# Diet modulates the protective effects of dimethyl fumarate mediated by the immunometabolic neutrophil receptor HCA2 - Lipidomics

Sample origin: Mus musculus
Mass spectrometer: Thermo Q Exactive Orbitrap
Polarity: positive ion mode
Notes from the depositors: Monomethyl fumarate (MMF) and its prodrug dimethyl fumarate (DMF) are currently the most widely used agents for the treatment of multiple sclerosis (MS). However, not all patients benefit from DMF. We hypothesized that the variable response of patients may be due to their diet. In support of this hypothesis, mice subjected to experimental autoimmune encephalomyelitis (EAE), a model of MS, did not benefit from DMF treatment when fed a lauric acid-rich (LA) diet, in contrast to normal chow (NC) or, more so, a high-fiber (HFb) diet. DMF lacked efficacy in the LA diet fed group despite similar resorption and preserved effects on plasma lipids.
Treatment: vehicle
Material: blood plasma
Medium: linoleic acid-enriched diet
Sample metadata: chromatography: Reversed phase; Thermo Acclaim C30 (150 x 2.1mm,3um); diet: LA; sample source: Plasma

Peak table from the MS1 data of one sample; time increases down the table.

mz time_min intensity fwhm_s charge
1571.620 8.39 2.5e6 15 2
1974.900 8.39 2.5e6 15 -
1481.105 8.39 2.2e6 18 -
1935.893 8.39 2.2e6 15 -
2416.680 8.39 2.0e6 15 1
1220.339 8.39 1.9e6 16 2
1963.401 8.39 1.8e6 15 1
2391.670 8.39 1.8e6 18 -
1507.115 8.39 1.7e6 14 -
1961.382 8.39 1.6e6 21 -
845.521 8.39 1.5e6 17 -
1585.610 8.39 1.4e6 24 -
685.562 8.46 5.7e6 15 -
1485.134 8.46 4.8e6 15 1
716.555 8.46 4.7e6 18 1
1987.395 8.46 4.1e6 15 -
1428.123 8.46 3.4e6 15 1
1976.406 8.46 2.6e6 15 -
1573.617 8.46 2.4e6 21 -
2001.396 8.46 2.3e6 15 1
2364.680 8.46 1.9e6 26 1
1522.114 8.46 1.8e6 15 -
1976.900 8.46 1.8e6 29 -
2404.679 8.46 1.5e6 15 -
1660.125 8.53 1.1e7 15 1
1534.076 8.53 8.2e6 27 -
601.518 8.53 5.4e6 21 -
1557.130 8.53 4.4e6 12 1
1598.115 8.53 3.6e6 21 -
1601.117 8.53 2.1e6 15 -
1989.395 8.53 2.0e6 15 -
2014.393 8.53 1.9e6 15 -
1950.889 8.53 1.6e6 25 1
2001.896 8.53 1.5e6 15 -
1648.625 8.53 1.3e6 15 -
1412.063 8.59 6.8e6 14 -
816.551 8.59 3.4e6 18 -
1463.079 8.59 2.4e6 14 -
1630.103 8.59 2.4e6 33 1
1548.602 8.59 1.1e6 24 -
737.639 8.64 1.2e7 14 -
1560.092 8.64 1.1e7 14 1
792.588 8.64 9.2e6 21 -
1400.823 8.64 6.4e6 10 -
625.517 8.69 9.5e6 22 1
859.601 8.69 6.0e6 25 1
792.549 8.69 1.9e6 22 -
1536.091 8.76 1.1e7 15 1
2343.667 8.76 7.9e6 18 1
2319.664 8.76 6.4e6 18 1
2332.172 8.76 5.1e6 15 1
1550.108 8.76 4.5e6 11 -
1952.388 8.76 4.5e6 22 -
1550.608 8.76 3.7e6 12 -
1520.207 8.76 3.6e6 11 1
1586.608 8.76 2.7e6 18 -
1955.909 8.82 1.2e7 18 -
2346.183 8.82 9.2e6 11 2
623.503 8.82 6.6e6 15 -
1967.402 8.82 6.1e6 18 -
1977.892 8.82 5.4e6 18 -
2333.679 8.82 5.4e6 22 1
2367.671 8.82 5.3e6 22 1
1575.114 8.82 4.5e6 18 1
1953.892 8.82 3.5e6 15 -
2368.171 8.82 2.9e6 22 2
1605.093 8.89 5.7e6 18 1
2359.696 8.89 5.7e6 15 -
1979.402 8.89 5.7e6 11 -
1990.900 8.89 4.5e6 11 -
575.502 8.89 3.6e6 18 1
1580.085 8.89 3.1e6 18 1
1989.896 8.89 2.2e6 29 -
2311.687 9.01 8.9e6 29 1
2324.693 9.01 8.9e6 30 -
1500.121 9.01 7.2e6 10 -
2325.195 9.01 4.5e6 37 -
1929.386 9.01 2.8e6 33 -
601.519 9.06 9.1e6 25 1
1620.106 9.06 7.3e6 11 -
1568.596 9.06 6.1e6 22 -
1923.373 9.06 5.4e6 15 1
1909.425 9.06 4.4e6 15 -
2308.177 9.06 3.8e6 33 -
1905.894 9.06 3.1e6 26 2
2302.180 9.06 2.3e6 19 -
2377.678 9.06 1.9e6 33 -
705.588 9.12 1.3e7 19 1
1917.389 9.12 1.1e7 15 1
2295.679 9.12 9.8e6 22 1
1917.893 9.12 8.8e6 15 1
379.027 9.12 7.5e6 15 -
2296.174 9.12 7.1e6 18 2
379.278 9.12 6.5e6 15 -
758.437 9.12 5.1e6 19 -
878.574 9.12 2.9e6 19 -
1540.624 9.18 1.2e7 16 -
790.571 9.18 1.1e7 16 1
1528.124 9.18 1.1e7 25 1
1556.095 9.18 1.0e7 16 2
1538.608 9.18 8.0e6 15 1
1542.351 9.18 6.3e6 12 -
1159.827 9.18 5.8e6 19 -
2308.683 9.18 5.2e6 26 2
1929.893 9.18 5.2e6 37 2
1941.399 9.18 4.2e6 22 -
2700.959 9.18 3.2e6 26 -
796.522 9.18 2.9e6 26 -
1161.349 9.18 2.8e6 22 2
2313.189 9.18 2.7e6 22 -
858.597 9.25 1.2e7 22 -
1577.634 9.25 1.1e7 15 2
2348.702 9.25 1.1e7 22 1
2335.196 9.25 1.1e7 15 1
1956.418 9.25 1.0e7 26 2
2348.207 9.25 9.0e6 22 1
1566.642 9.25 7.8e6 15 -
1942.899 9.25 7.8e6 22 2
2325.709 9.25 6.2e6 29 1
1172.336 9.25 6.0e6 19 -
2361.709 9.25 5.5e6 26 -
1173.846 9.25 4.9e6 11 -
1968.412 9.25 4.2e6 15 2
651.532 9.25 4.0e6 15 -
1934.415 9.25 4.0e6 26 1
1947.900 9.25 3.7e6 23 1
2338.676 9.25 3.4e6 19 -
826.595 9.25 3.2e6 15 -
2326.176 9.25 2.6e6 33 2
1962.905 9.25 2.0e6 15 -
743.535 9.25 1.9e6 22 -
1969.925 9.32 7.9e6 15 -
1970.432 9.32 7.2e6 14 1
1185.344 9.32 7.0e6 26 2
1579.147 9.32 6.9e6 18 -
1174.349 9.32 3.1e6 15 -
1946.933 9.32 2.6e6 32 -
2365.690 9.32 1.5e6 14 -
717.592 9.37 8.0e6 14 -
1621.119 9.37 7.9e6 22 -
846.596 9.37 4.6e6 14 -
804.552 9.37 3.6e6 22 -
1981.420 9.37 2.0e6 14 1
1187.357 9.37 2.0e6 14 -
690.542 9.43 5.7e6 14 -
753.543 9.48 1.1e7 15 1
1559.172 9.48 1.1e7 11 1
603.534 9.48 9.6e6 14 1
753.557 9.48 8.6e6 15 -
1583.171 9.48 7.8e6 11 -
1614.142 9.48 7.7e6 14 1
1585.187 9.48 3.2e6 26 -
1996.426 9.48 1.4e6 33 -
1501.101 9.54 5.4e6 15 1
1601.171 9.54 5.4e6 22 1
1647.128 9.54 3.9e6 33 -
751.599 9.54 3.6e6 15 -
1603.075 9.54 2.1e6 22 -
2423.724 9.54 1.4e6 19 -
1587.206 9.61 1.1e7 19 1
1555.151 9.61 1.0e7 34 -
1499.175 9.61 8.8e6 16 1
1576.166 9.61 8.5e6 19 1
716.557 9.61 2.2e6 40 -
1505.132 9.61 2.1e6 22 -
802.592 9.61 1.6e6 26 -
1663.152 9.61 1.3e6 19 -
742.537 9.68 1.3e7 15 1
1721.153 9.68 8.8e6 15 1
909.545 9.68 8.8e6 19 1
1550.151 9.68 8.6e6 11 1
601.519 9.68 5.8e6 19 1
1668.195 9.68 3.2e6 15 -
1633.123 9.68 3.0e6 22 1
1477.136 9.68 2.2e6 15 -
1580.162 9.74 9.7e6 26 1
1694.126 9.74 4.4e6 19 -
1719.134 9.74 2.5e6 26 1
1608.633 9.74 2.2e6 26 -
1592.646 9.74 1.9e6 33 -
1653.119 9.74 1.4e6 18 1
1606.179 9.80 7.3e6 18 1
774.544 9.80 4.0e6 14 1
1605.166 9.80 3.8e6 18 -
1630.180 9.80 2.5e6 14 -
1628.158 9.80 2.2e6 17 -
1666.178 9.80 1.9e6 14 -
1605.660 9.80 1.7e6 22 -
1503.154 9.80 1.7e6 32 -
2008.946 9.80 1.5e6 19 -
1642.635 9.80 1.1e6 20 -
856.582 9.86 8.9e6 28 -
807.634 9.86 7.7e6 21 -
863.562 9.86 3.8e6 17 1
1648.137 9.86 2.5e6 17 1
1211.362 9.86 2.4e6 14 2
1564.123 9.86 2.4e6 17 -
1670.124 9.86 1.8e6 14 -
1225.378 9.86 1.6e6 14 -
828.610 9.86 1.6e6 32 1
